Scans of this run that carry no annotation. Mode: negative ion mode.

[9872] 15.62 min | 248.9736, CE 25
strong (>30%): 112.985 248.974
weak (<5%): 180.909 180.972

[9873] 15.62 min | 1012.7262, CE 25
strong (>30%): 112.985 281.249 670.541 952.797
medium (5-30%): 78.958 168.043 282.252 283.266 667.518 668.522 669.537
weak (<5%): 120.916 173.902 216.769 580.915 602.749 884.694

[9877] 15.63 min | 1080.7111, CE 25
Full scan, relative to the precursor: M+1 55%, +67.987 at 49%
strong (>30%): 112.985
weak (<5%): 449.391 524.809 577.592 616.556

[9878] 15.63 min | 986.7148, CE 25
strong (>30%): 255.234 670.539 926.782
medium (5-30%): 78.958 112.985 168.043 256.237 642.505 669.535
weak (<5%): 165.095 189.037 244.023 283.266 358.142 641.502 657.300 925.778 977.701

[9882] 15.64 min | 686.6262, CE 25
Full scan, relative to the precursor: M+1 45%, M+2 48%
strong (>30%): 89.577 89.896 104.337 116.189 134.828 135.728 162.642 214.401 214.419 301.948

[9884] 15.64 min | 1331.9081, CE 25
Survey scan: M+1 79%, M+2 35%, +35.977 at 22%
strong (>30%): 78.958 152.995 253.218 389.211
medium (5-30%): 102.965 124.091 227.202 241.218 267.234 657.463 689.153 693.896

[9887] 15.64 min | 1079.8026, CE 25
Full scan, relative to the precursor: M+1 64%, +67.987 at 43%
strong (>30%): 112.985
weak (<5%): 79.017 281.246 504.273 700.340 1045.007

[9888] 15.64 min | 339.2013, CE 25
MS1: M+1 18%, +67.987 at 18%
strong (>30%): 339.201
weak (<5%): 112.985 203.937 312.099

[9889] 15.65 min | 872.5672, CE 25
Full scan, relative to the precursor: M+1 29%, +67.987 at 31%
strong (>30%): 112.985 281.251
medium (5-30%): 301.899 454.105

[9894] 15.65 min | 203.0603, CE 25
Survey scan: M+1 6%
strong (>30%): 161.013
medium (5-30%): 114.938 118.966 156.999 203.060
weak (<5%): 115.920 158.998 160.893 175.065 201.045

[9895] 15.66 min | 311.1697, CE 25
strong (>30%): 174.956
medium (5-30%): 146.961 311.169
weak (<5%): 223.040 242.942

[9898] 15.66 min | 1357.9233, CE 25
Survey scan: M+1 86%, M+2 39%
strong (>30%): 152.995 253.218 389.210
medium (5-30%): 78.958 267.234 403.228 407.223 643.439 657.455 1357.917
weak (<5%): 88.086 96.969 213.776 348.063 467.003 544.967 647.457

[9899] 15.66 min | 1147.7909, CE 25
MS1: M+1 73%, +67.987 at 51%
strong (>30%): 112.985
medium (5-30%): 180.974 281.250 814.825
weak (<5%): 285.039 623.270

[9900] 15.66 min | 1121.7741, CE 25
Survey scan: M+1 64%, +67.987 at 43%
strong (>30%): 112.985
medium (5-30%): 227.995 350.420 363.059 944.042

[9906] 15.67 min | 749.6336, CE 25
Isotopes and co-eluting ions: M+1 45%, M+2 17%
strong (>30%): 98.918 171.113 319.665 604.600

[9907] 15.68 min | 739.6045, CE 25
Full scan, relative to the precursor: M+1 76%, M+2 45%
strong (>30%): 171.957 177.137 298.197 298.986 317.277 419.927 639.054

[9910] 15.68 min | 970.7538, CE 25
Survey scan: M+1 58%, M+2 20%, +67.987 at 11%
strong (>30%): 281.249 421.404 910.728
medium (5-30%): 192.178 273.271 568.606 618.103 747.497 764.746 814.707 855.374

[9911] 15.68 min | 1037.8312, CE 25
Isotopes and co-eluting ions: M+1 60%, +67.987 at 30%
strong (>30%): 217.797 281.250 695.551 977.809
medium (5-30%): 136.107 159.829 168.043 223.740 307.265 309.282 337.348 392.951 536.009 667.517 998.102

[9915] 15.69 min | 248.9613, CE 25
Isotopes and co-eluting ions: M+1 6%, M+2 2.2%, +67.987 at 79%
strong (>30%): 112.985
weak (<5%): 180.911 180.974

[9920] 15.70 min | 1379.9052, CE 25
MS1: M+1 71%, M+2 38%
strong (>30%): 253.218 1379.891
medium (5-30%): 118.041 152.996 216.208 267.233 327.133 389.211 801.418 815.427 1039.231

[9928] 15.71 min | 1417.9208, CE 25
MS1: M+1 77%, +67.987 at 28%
strong (>30%): 253.218 279.234 1417.924
medium (5-30%): 152.995 175.104 281.250 335.896 389.213 420.001 621.881 633.522 814.212 827.427 853.449 900.058

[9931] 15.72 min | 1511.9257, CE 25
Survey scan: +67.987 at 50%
strong (>30%): 152.996 216.317 253.218 279.234 1443.946
medium (5-30%): 84.552 97.671 110.642 197.341 271.783 397.675 415.226 859.956 1005.760

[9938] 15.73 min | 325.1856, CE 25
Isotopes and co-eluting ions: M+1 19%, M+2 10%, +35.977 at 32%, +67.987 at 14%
strong (>30%): 325.185
medium (5-30%): 189.008
weak (<5%): 95.079 104.953 135.064 144.903 146.960 193.955

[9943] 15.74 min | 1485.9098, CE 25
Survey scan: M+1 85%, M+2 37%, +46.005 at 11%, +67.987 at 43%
strong (>30%): 80.073 92.946 152.995 216.933 218.988 226.278 253.218 279.233 298.703 561.391 701.231 742.374

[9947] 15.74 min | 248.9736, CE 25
strong (>30%): 112.985 248.974
weak (<5%): 180.910 180.973

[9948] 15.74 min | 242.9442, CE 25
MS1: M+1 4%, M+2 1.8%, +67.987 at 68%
strong (>30%): 174.956
medium (5-30%): 146.961

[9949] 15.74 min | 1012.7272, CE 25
strong (>30%): 112.985 281.249 670.542 952.797
medium (5-30%): 78.958 168.043 282.253 283.266 284.269 667.523 668.522 669.538
weak (<5%): 163.024 193.831 197.137 216.766 951.808

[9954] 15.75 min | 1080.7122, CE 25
strong (>30%): 112.985
medium (5-30%): 180.973
weak (<5%): 158.959 186.907

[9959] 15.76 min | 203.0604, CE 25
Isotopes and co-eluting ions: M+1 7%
strong (>30%): 161.013
medium (5-30%): 114.938 118.966 156.999 160.892 203.060
weak (<5%): 158.998 175.065

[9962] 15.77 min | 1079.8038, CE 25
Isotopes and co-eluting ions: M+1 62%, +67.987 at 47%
strong (>30%): 112.985
medium (5-30%): 143.748 161.430 213.979 214.622 288.505 301.950

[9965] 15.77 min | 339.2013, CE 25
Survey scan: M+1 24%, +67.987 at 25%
strong (>30%): 339.201
medium (5-30%): 203.938
weak (<5%): 100.116 112.985 134.977 158.928 182.841

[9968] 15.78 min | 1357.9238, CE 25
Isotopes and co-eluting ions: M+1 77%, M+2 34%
strong (>30%): 152.996 253.218
medium (5-30%): 78.958 267.234 279.235 301.952 389.211 403.229 407.220 643.433 657.456 1357.929
weak (<5%): 96.969 111.914 192.179 226.883 227.203 241.217 245.018 253.247 333.357 415.227 421.240 474.032 631.428 791.762 1107.035

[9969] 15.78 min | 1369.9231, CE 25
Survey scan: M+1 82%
strong (>30%): 152.995 253.218 279.233 389.209
medium (5-30%): 78.958 165.873 192.025 301.021 306.218 348.671 352.035 407.224 415.226 419.846 643.436 669.452 765.381 1369.929

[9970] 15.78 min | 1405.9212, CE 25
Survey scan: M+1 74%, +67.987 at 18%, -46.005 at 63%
strong (>30%): 152.996 253.218 267.234 279.233 1405.913
medium (5-30%): 78.958 106.969 116.068 389.209 403.229 415.228 623.369 801.410 815.422 827.422

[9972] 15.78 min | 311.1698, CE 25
strong (>30%): 174.956
medium (5-30%): 146.961 311.169
weak (<5%): 242.944

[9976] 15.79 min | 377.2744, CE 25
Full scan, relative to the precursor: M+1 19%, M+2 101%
strong (>30%): 104.953 112.986
medium (5-30%): 89.401 95.767 132.289 326.974

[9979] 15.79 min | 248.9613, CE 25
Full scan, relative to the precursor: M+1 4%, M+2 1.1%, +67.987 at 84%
strong (>30%): 112.985
weak (<5%): 180.910 180.973

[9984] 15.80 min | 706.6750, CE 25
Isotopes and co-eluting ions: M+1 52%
strong (>30%): 136.354 171.830 214.487 325.677 364.600 497.752

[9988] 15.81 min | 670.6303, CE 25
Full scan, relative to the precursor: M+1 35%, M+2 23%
strong (>30%): 128.811 352.688 442.766

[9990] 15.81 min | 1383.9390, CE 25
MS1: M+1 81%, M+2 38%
strong (>30%): 78.958 152.995 253.218 267.234 279.234 389.211
medium (5-30%): 403.227 407.221 415.226 433.238 643.431 657.454 669.452 683.466 1383.931
weak (<5%): 96.969 239.202 250.821 265.216 281.250 421.236

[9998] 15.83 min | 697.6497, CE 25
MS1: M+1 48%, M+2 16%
strong (>30%): 112.301 173.785 194.733

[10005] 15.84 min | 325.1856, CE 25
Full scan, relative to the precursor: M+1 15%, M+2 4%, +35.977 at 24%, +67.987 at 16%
strong (>30%): 325.185
medium (5-30%): 189.008
weak (<5%): 104.953 144.904 146.961 216.117 234.979 285.823

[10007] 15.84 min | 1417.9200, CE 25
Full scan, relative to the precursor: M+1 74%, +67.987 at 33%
strong (>30%): 152.996 253.218 279.233 1417.940
medium (5-30%): 81.049 105.897 115.837 242.757 281.249 340.733 1128.903

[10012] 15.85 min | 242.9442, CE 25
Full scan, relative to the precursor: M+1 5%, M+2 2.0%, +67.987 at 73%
strong (>30%): 174.956
medium (5-30%): 146.961

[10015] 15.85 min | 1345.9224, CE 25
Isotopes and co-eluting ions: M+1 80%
strong (>30%): 152.995 227.202 253.218 281.249 389.212
medium (5-30%): 78.958 363.197 407.221 417.241 617.421 671.470 1345.927
weak (<5%): 96.969 197.121 199.170 281.278 381.207 577.729 586.666 643.435 645.453

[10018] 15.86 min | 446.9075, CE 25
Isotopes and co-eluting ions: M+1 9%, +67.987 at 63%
strong (>30%): 174.956 242.944
medium (5-30%): 311.167
weak (<5%): 228.839 352.714 437.707

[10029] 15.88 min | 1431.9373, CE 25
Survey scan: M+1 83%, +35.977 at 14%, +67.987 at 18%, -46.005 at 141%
strong (>30%): 152.996 253.218 267.235 279.233 1431.929
medium (5-30%): 301.898 342.082 502.551

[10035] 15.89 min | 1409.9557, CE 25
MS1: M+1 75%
strong (>30%): 78.958 152.996 253.218 267.233 279.234 389.211
medium (5-30%): 96.969 277.217 281.249 305.250 403.228 407.220 415.227 421.237 433.237 657.452 669.451 683.468 695.469 1409.937
weak (<5%): 123.167 265.218 604.401 864.257

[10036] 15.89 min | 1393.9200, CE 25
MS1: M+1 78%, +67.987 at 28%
strong (>30%): 253.218 1393.919
medium (5-30%): 78.958 152.995 281.250 389.211 801.411 829.446
weak (<5%): 254.945 417.242 565.197

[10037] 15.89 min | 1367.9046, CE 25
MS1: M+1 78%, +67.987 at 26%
strong (>30%): 227.202 253.218 281.250 1367.908
medium (5-30%): 78.958 152.995 253.247 363.196 389.210 775.396 829.441
weak (<5%): 253.724 260.039 703.430 1337.168

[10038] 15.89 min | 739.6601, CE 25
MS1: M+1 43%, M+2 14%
strong (>30%): 115.095 132.080 196.103

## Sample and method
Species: Homo sapiens
MS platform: ABI Sciex 6600 TripleTOF
Preparation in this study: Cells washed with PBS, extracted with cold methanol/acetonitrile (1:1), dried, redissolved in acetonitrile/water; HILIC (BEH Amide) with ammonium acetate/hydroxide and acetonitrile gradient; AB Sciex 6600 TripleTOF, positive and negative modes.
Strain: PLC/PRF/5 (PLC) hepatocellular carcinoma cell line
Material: Cultured cells
Genotype: circLARP2 knockout
This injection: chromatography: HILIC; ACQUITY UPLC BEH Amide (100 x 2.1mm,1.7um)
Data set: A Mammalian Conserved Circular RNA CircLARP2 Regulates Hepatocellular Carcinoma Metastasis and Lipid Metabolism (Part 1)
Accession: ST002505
